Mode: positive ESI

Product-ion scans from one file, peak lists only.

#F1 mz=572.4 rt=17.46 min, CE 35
1. 387.0;10
2. 423.1;7
3. 444.1;18
4. 445.1;13
5. 457.7;8
6. 497.9;14
7. 499.2;8
8. 499.9;28
9. 508.1;9
10. 508.8;22
11. 514.7;7
12. 554.3;21
13. 555.2;16
14. 563.8;100

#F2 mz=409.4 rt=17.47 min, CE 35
1. 207.9;13
2. 243.0;11
3. 282.1;14
4. 294.2;69
5. 299.9;10
6. 334.9;12
7. 344.3;11
8. 345.2;18
9. 346.0;19
10. 346.9;12
11. 352.0;100
12. 391.2;16
13. 392.2;19
14. 409.2;11

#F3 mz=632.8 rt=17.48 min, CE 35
1. 483.0;40
2. 503.0;38
3. 504.2;55
4. 505.1;48
5. 541.2;22
6. 558.1;27
7. 559.0;26
8. 568.7;35
9. 572.4;54
10. 614.4;41
11. 615.3;100
12. 623.5;32
13. 624.4;21
14. 632.8;20

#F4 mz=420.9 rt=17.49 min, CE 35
1. 306.9;62
2. 330.9;31
3. 345.1;41
4. 346.1;61
5. 346.9;34
6. 361.0;30
7. 362.7;52
8. 364.9;34
9. 376.9;45
10. 392.7;31
11. 402.2;100
12. 403.1;49
13. 411.2;56
14. 411.9;41

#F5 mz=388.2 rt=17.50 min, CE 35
1. 244.0;45
2. 258.1;80
3. 260.0;83
4. 277.8;79
5. 314.0;51
6. 315.0;51
7. 324.1;44
8. 324.9;67
9. 329.0;42
10. 332.3;66
11. 342.9;57
12. 370.1;100
13. 371.1;49
14. 388.1;60

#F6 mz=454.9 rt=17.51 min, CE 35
1. 243.1;9
2. 269.9;100
3. 287.6;17
4. 344.9;10
5. 390.9;6

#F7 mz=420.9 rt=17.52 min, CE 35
1. 307.0;100
2. 331.0;81
3. 346.0;53
4. 361.1;36
5. 365.8;37
6. 376.3;56
7. 377.1;55
8. 378.5;47
9. 402.1;74
10. 402.9;79
11. 410.7;41
12. 411.5;95
13. 412.2;47
14. 420.7;43

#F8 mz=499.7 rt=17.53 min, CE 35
1. 314.3;5
2. 314.9;8
3. 332.9;5
4. 371.0;12
5. 372.1;11
6. 388.8;6
7. 424.9;12
8. 425.9;5
9. 436.1;6
10. 439.1;5
11. 481.3;11
12. 482.2;7
13. 490.1;100
14. 491.0;36

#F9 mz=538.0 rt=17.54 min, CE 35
1. 281.1;20
2. 282.1;16
3. 283.1;9
4. 298.8;24
5. 299.7;19
6. 300.8;12
7. 352.9;11
8. 409.9;34
9. 464.0;10
10. 474.9;16
11. 519.0;9
12. 519.9;100
13. 521.1;39
14. 528.3;10

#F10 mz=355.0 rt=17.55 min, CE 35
1. 167.8;100
2. 182.0;5
3. 185.7;26
4. 226.9;39
5. 227.8;11
6. 244.8;15
7. 284.9;7
8. 296.7;6
9. 337.0;5

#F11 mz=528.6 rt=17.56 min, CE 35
1. 342.8;22
2. 379.0;25
3. 400.1;29
4. 401.0;33
5. 418.8;15
6. 453.9;62
7. 455.0;48
8. 464.2;13
9. 465.0;24
10. 510.2;23
11. 511.2;33
12. 518.8;27
13. 519.6;100
14. 520.4;17

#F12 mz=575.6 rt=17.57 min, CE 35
1. 307.0;100
2. 308.1;14
3. 390.9;9
4. 424.9;5
5. 434.5;7
6. 447.1;33
7. 454.9;10
8. 456.9;11
9. 483.0;8
10. 500.8;26
11. 511.8;5
12. 558.0;69
13. 566.1;11
14. 567.1;6

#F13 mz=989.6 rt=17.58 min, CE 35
1. 780.5;37
2. 802.8;57
3. 839.0;41
4. 857.3;35
5. 861.0;100
6. 861.9;54
7. 897.8;38
8. 913.8;46
9. 914.6;37
10. 916.2;53
11. 925.6;74
12. 971.4;69
13. 972.2;38
14. 980.6;46

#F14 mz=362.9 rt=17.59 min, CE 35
1. 232.8;15
2. 242.8;100
3. 250.6;17
4. 252.7;16
5. 258.2;22
6. 268.9;15
7. 288.9;63
8. 304.0;20
9. 305.2;18
10. 306.9;30
11. 325.0;25
12. 343.1;21
13. 345.0;38
14. 362.9;63

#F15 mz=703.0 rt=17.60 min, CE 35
1. 307.0;28
2. 435.0;53
3. 552.9;14
4. 558.1;10
5. 575.0;100
6. 610.8;7
7. 628.9;13
8. 638.9;14
9. 639.6;8
10. 642.2;8
11. 682.9;10
12. 684.6;17
13. 686.2;8
14. 693.5;8

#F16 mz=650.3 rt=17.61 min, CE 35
1. 363.2;29
2. 474.1;13
3. 501.0;12
4. 516.0;17
5. 521.9;36
6. 523.1;16
7. 557.8;17
8. 559.6;12
9. 575.8;17
10. 606.5;75
11. 631.3;12
12. 632.4;37
13. 633.1;100
14. 634.3;46

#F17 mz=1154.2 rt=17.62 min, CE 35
1. 960.2;37
2. 1003.7;84
3. 1008.6;40
4. 1014.9;64
5. 1025.8;53
6. 1026.7;100
7. 1045.1;54
8. 1064.5;30
9. 1079.2;40
10. 1083.0;45
11. 1090.0;38
12. 1135.8;77
13. 1136.9;56
14. 1154.4;60

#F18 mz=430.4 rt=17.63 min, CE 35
1. 244.8;97
2. 302.2;55
3. 342.0;53
4. 344.8;60
5. 346.0;35
6. 355.0;48
7. 356.1;78
8. 358.2;34
9. 359.2;100
10. 360.0;70
11. 412.1;70
12. 412.9;42
13. 421.0;41
14. 430.0;38

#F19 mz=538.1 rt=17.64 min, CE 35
1. 281.1;26
2. 282.0;29
3. 298.8;29
4. 299.7;28
5. 300.8;23
6. 352.8;19
7. 409.9;60
8. 464.0;19
9. 475.0;23
10. 478.4;16
11. 519.3;75
12. 520.2;100
13. 521.1;48
14. 528.6;16

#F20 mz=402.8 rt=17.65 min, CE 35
1. 282.1;40
2. 310.9;41
3. 316.9;48
4. 328.3;54
5. 329.0;58
6. 338.4;100
7. 339.1;33
8. 343.8;71
9. 345.0;48
10. 346.0;39
11. 346.8;35
12. 374.8;34
13. 385.0;65
14. 394.0;37

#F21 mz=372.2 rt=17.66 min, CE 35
1. 243.0;100
2. 244.0;11
3. 245.0;5
4. 260.7;30
5. 261.7;5
6. 298.0;8
7. 309.1;9
8. 316.8;7
9. 328.2;4
10. 355.0;7
11. 362.9;4
12. 372.2;5

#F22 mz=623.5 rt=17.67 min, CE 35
1. 307.0;13
2. 332.1;13
3. 344.3;22
4. 431.3;15
5. 435.0;23
6. 472.9;23
7. 473.7;20
8. 495.1;60
9. 549.3;11
10. 604.8;23
11. 605.5;52
12. 606.5;100
13. 607.5;32
14. 614.5;10

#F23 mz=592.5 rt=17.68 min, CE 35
1. 234.1;13
2. 321.2;24
3. 355.2;12
4. 372.7;12
5. 408.3;52
6. 410.1;21
7. 442.0;12
8. 446.3;13
9. 464.2;27
10. 465.1;33
11. 521.4;14
12. 574.5;95
13. 582.9;44
14. 583.7;100

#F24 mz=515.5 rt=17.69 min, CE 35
1. 175.1;32
2. 225.2;7
3. 242.0;24
4. 257.1;50
5. 271.2;16
6. 274.2;14
7. 341.1;17
8. 364.9;12
9. 368.3;6
10. 386.9;12
11. 440.9;7
12. 473.4;6
13. 497.6;29
14. 498.4;100

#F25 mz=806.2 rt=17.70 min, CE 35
1. 620.8;40
2. 632.1;19
3. 656.0;43
4. 677.9;100
5. 678.7;37
6. 685.6;45
7. 713.0;16
8. 714.0;36
9. 730.6;36
10. 731.7;93
11. 743.0;33
12. 787.7;46
13. 788.5;23
14. 789.2;23

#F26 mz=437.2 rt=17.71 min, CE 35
1. 309.0;21
2. 344.9;100

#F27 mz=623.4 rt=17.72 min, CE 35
1. 235.2;9
2. 263.0;11
3. 307.2;7
4. 326.2;7
5. 332.2;14
6. 344.2;30
7. 350.3;7
8. 403.2;8
9. 431.2;15
10. 435.0;10
11. 495.1;18
12. 605.3;58
13. 606.5;100
14. 614.7;7

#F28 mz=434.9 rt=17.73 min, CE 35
1. 307.0;100

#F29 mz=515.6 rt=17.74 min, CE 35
1. 175.0;42
2. 225.0;9
3. 242.1;29
4. 257.1;62
5. 271.2;20
6. 274.2;14
7. 341.2;18
8. 364.9;9
9. 382.3;8
10. 385.3;10
11. 441.0;9
12. 497.7;45
13. 498.4;100
14. 499.4;9

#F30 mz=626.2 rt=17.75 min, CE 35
1. 344.1;13
2. 476.0;23
3. 498.1;38
4. 498.9;27
5. 544.6;15
6. 551.9;19
7. 553.4;40
8. 554.1;36
9. 562.2;62
10. 607.7;64
11. 608.5;100
12. 609.6;13
13. 616.8;26
14. 617.7;46
